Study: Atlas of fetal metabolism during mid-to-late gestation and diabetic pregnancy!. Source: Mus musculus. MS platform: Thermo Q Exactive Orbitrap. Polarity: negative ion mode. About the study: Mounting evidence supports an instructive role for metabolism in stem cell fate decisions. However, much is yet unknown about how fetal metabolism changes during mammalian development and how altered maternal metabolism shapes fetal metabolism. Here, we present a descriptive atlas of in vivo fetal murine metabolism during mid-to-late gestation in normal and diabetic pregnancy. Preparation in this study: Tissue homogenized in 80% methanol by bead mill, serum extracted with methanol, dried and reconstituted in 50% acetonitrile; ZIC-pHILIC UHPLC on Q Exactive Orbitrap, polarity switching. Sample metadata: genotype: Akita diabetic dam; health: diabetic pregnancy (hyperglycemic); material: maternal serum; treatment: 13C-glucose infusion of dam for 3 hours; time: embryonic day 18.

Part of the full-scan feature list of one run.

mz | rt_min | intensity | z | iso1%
455.013 | 12.67 | 3.3e4 | 1 | 25
377.036 | 12.67 | 3.3e4 | - | -
184.893 | 12.67 | 3.2e4 | - | -
641.285 | 12.67 | 2.6e4 | - | -
347.068 | 12.67 | 2.5e4 | - | -
104.998 | 12.67 | 2.0e4 | - | -
329.070 | 12.67 | 2.0e4 | - | -
173.072 | 12.67 | 1.9e4 | - | -
273.060 | 12.67 | 1.8e4 | - | -
435.167 | 12.67 | 1.6e4 | - | -
301.049 | 12.73 | 7.8e4 | - | -
295.041 | 12.73 | 3.1e4 | - | -
485.024 | 12.73 | 2.4e4 | - | -
476.994 | 12.73 | 2.1e4 | - | -
184.968 | 12.73 | 1.8e4 | - | -
317.023 | 12.73 | 1.6e4 | - | -
173.080 | 12.79 | 3.4e4 | - | -
182.955 | 12.84 | 9.1e4 | - | -
164.982 | 12.89 | 4.7e4 | - | -
380.904 | 12.89 | 2.8e4 | - | -
317.872 | 12.95 | 5.0e4 | - | -
182.979 | 12.95 | 3.4e4 | - | -
242.960 | 12.95 | 3.2e4 | - | -
277.930 | 12.95 | 2.5e4 | - | -
163.986 | 12.95 | 2.2e4 | - | -
186.964 | 12.95 | 2.1e4 | - | -
221.935 | 12.95 | 1.7e4 | - | -
241.964 | 12.95 | 1.6e4 | - | -
198.953 | 13.01 | 2.3e5 | - | -
258.920 | 13.01 | 1.5e5 | - | -
160.968 | 13.01 | 2.8e4 | - | -
302.927 | 13.01 | 2.3e4 | - | -
264.942 | 13.01 | 1.9e4 | - | -
196.974 | 13.01 | 1.6e4 | - | -
112.936 | 13.07 | 2.7e5 | - | -
209.100 | 13.07 | 1.6e5 | 1 | 8
257.924 | 13.07 | 4.1e4 | - | -
182.945 | 13.07 | 3.1e4 | - | -
307.078 | 13.07 | 3.1e4 | - | -
285.096 | 13.07 | 2.9e4 | - | -
293.083 | 13.07 | 2.4e4 | - | -
192.074 | 13.07 | 1.6e4 | - | -
94.991 | 13.13 | 1.7e5 | - | -
249.093 | 13.13 | 3.8e4 | - | -
315.065 | 13.13 | 2.3e4 | - | -
276.931 | 13.18 | 1.3e5 | - | -
197.956 | 13.18 | 5.8e4 | - | -
358.879 | 13.18 | 3.4e4 | 1 | 23
259.919 | 13.18 | 2.6e4 | - | -
184.952 | 13.18 | 2.6e4 | - | -
300.902 | 13.18 | 2.4e4 | - | -
220.935 | 13.24 | 1.2e5 | - | -
182.898 | 13.24 | 9.7e4 | - | -
260.928 | 13.24 | 3.9e4 | - | -
280.902 | 13.24 | 3.5e4 | - | -
219.938 | 13.24 | 3.4e4 | - | -
199.952 | 13.24 | 2.6e4 | - | -
286.012 | 13.24 | 2.5e4 | - | -
297.916 | 13.29 | 4.4e4 | - | -
275.934 | 13.29 | 3.8e4 | - | -
360.867 | 13.29 | 1.9e4 | - | -
298.912 | 13.35 | 1.6e5 | 1 | 17
182.930 | 13.35 | 5.3e4 | - | -
254.980 | 13.42 | 1.3e5 | - | -
182.937 | 13.42 | 9.0e4 | - | -
118.950 | 13.42 | 7.5e4 | - | -
320.894 | 13.42 | 7.1e4 | 1 | 17
234.982 | 13.42 | 1.9e4 | - | -
94.969 | 13.42 | 1.8e4 | - | -
288.986 | 13.42 | 1.8e4 | - | -
398.871 | 13.47 | 2.5e4 | - | -
378.878 | 13.47 | 1.6e4 | - | -
136.960 | 13.53 | 4.1e4 | - | -
360.886 | 13.53 | 3.0e4 | - | -
400.859 | 13.53 | 1.7e4 | - | -
196.927 | 13.59 | 3.4e4 | - | -
180.951 | 13.59 | 2.2e4 | - | -
319.897 | 13.59 | 2.1e4 | - | -
236.920 | 13.65 | 2.3e4 | - | -
183.027 | 13.71 | 1.0e5 | - | -
336.897 | 13.71 | 8.2e4 | 1 | 24
260.873 | 13.76 | 3.2e5 | - | -
398.822 | 13.76 | 2.1e5 | - | -
282.854 | 13.76 | 1.1e5 | - | -
420.805 | 13.76 | 6.2e4 | - | -
378.841 | 13.76 | 3.7e4 | - | -
358.849 | 13.76 | 3.2e4 | - | -
380.831 | 13.76 | 3.1e4 | - | -
442.786 | 13.76 | 3.0e4 | - | -
322.847 | 13.76 | 2.9e4 | - | -
276.846 | 13.76 | 2.9e4 | - | -
342.863 | 13.76 | 2.7e4 | - | -
471.959 | 13.76 | 2.5e4 | - | -
298.828 | 13.76 | 2.1e4 | - | -
388.818 | 13.76 | 1.7e4 | - | -
118.941 | 13.83 | 1.1e5 | - | -
358.836 | 13.83 | 4.1e4 | - | -
198.907 | 13.83 | 3.4e4 | - | -
335.901 | 13.83 | 2.3e4 | - | -
280.859 | 13.83 | 2.3e4 | - | -
240.895 | 13.83 | 2.3e4 | - | -
400.824 | 13.83 | 1.7e4 | - | -
402.813 | 13.83 | 1.7e4 | - | -
234.912 | 13.88 | 1.6e4 | - | -
158.924 | 13.94 | 2.0e5 | - | -
174.945 | 13.94 | 1.1e5 | - | -
252.923 | 13.94 | 5.2e4 | - | -
340.838 | 14.00 | 3.0e5 | - | -
362.820 | 14.00 | 9.7e4 | - | -
384.802 | 14.00 | 3.3e4 | - | -
438.815 | 14.00 | 2.9e4 | - | -
356.812 | 14.00 | 2.6e4 | - | -
551.925 | 14.00 | 2.4e4 | - | -
460.797 | 14.00 | 2.1e4 | - | -
360.825 | 14.00 | 2.0e4 | - | -
320.861 | 14.00 | 1.9e4 | - | -
378.794 | 14.00 | 1.7e4 | - | -
484.877 | 14.00 | 1.7e4 | - | -
184.951 | 14.06 | 2.6e4 | - | -
270.007 | 14.06 | 2.4e4 | - | -
182.955 | 14.12 | 8.3e4 | - | -
95.003 | 14.18 | 2.0e4 | - | -
411.088 | 14.18 | 1.8e4 | - | -
94.991 | 14.23 | 3.2e5 | - | -
478.789 | 14.23 | 1.8e4 | - | -
182.897 | 14.29 | 1.0e5 | - | -
184.893 | 14.29 | 3.2e4 | - | -
214.938 | 14.29 | 1.8e4 | - | -
167.056 | 14.35 | 6.1e4 | - | -
182.981 | 14.47 | 3.2e4 | - | -
182.996 | 14.47 | 3.0e4 | - | -
182.946 | 14.52 | 3.7e4 | - | -
182.978 | 14.52 | 3.2e4 | - | -
343.062 | 14.52 | 1.8e4 | - | -
184.989 | 14.64 | 3.1e4 | - | -
312.902 | 14.70 | 2.2e4 | - | -
94.969 | 14.75 | 2.1e4 | - | -
182.898 | 14.81 | 9.0e4 | - | -
183.026 | 14.81 | 4.7e4 | - | -
408.888 | 14.81 | 2.7e4 | - | -
235.952 | 14.81 | 2.6e4 | - | -
182.990 | 14.93 | 1.0e5 | - | -
182.937 | 14.93 | 8.2e4 | - | -
232.923 | 14.93 | 6.9e4 | - | -
173.956 | 14.93 | 6.3e4 | - | -
168.048 | 14.93 | 4.8e4 | - | -
174.953 | 14.93 | 3.9e4 | - | -
184.934 | 14.93 | 2.8e4 | - | -
393.861 | 14.93 | 1.9e4 | - | -
388.890 | 14.93 | 1.7e4 | - | -
406.900 | 14.98 | 1.6e5 | 1 | 20
206.045 | 14.98 | 1.1e5 | - | -
154.946 | 14.98 | 7.4e4 | - | -
194.939 | 14.98 | 4.5e4 | - | -
372.913 | 14.98 | 1.6e4 | - | -
328.924 | 15.04 | 2.8e5 | - | -
250.035 | 15.04 | 9.6e4 | - | -
430.872 | 15.04 | 2.9e4 | - | -
330.912 | 15.04 | 1.7e4 | - | -
94.991 | 15.10 | 4.6e5 | - | -
198.948 | 15.10 | 1.7e4 | - | -
314.885 | 15.16 | 1.7e5 | - | -
392.861 | 15.16 | 7.8e4 | - | -
330.920 | 15.16 | 2.8e4 | - | -
498.825 | 15.16 | 2.8e4 | - | -
252.943 | 15.16 | 2.4e4 | - | -
174.916 | 15.16 | 2.2e4 | - | -
354.902 | 15.16 | 1.7e4 | - | -
250.946 | 15.22 | 3.4e5 | - | -
182.992 | 15.22 | 5.0e4 | - | -
154.971 | 15.22 | 2.7e4 | - | -
270.892 | 15.22 | 2.2e4 | - | -
330.858 | 15.22 | 1.9e4 | - | -
95.004 | 15.22 | 1.7e4 | - | -
154.958 | 15.28 | 6.6e4 | - | -
416.831 | 15.28 | 2.7e4 | - | -
315.884 | 15.28 | 2.7e4 | - | -
124.039 | 15.28 | 1.9e4 | - | -
292.915 | 15.28 | 1.6e4 | - | -
172.969 | 15.34 | 2.7e5 | - | -
414.843 | 15.34 | 6.8e4 | 1 | 27
182.946 | 15.34 | 2.9e4 | - | -
240.889 | 15.34 | 2.0e4 | - | -
232.936 | 15.34 | 1.6e4 | - | -
329.923 | 15.39 | 4.4e4 | - | -
352.894 | 15.39 | 2.8e4 | - | -
255.917 | 15.39 | 2.4e4 | - | -
156.953 | 15.39 | 2.3e4 | - | -
232.948 | 15.39 | 1.7e4 | - | -
251.946 | 15.45 | 3.2e4 | - | -
175.931 | 15.51 | 2.3e4 | - | -
276.925 | 15.51 | 1.9e4 | - | -
234.931 | 15.51 | 1.8e4 | - | -
316.881 | 15.51 | 1.7e4 | - | -
254.918 | 15.57 | 2.3e5 | - | -
336.867 | 15.57 | 6.9e4 | - | -
436.825 | 15.57 | 3.0e4 | - | -
370.850 | 15.63 | 2.2e4 | - | -
114.950 | 15.63 | 2.0e4 | - | -
356.865 | 15.63 | 1.8e4 | - | -
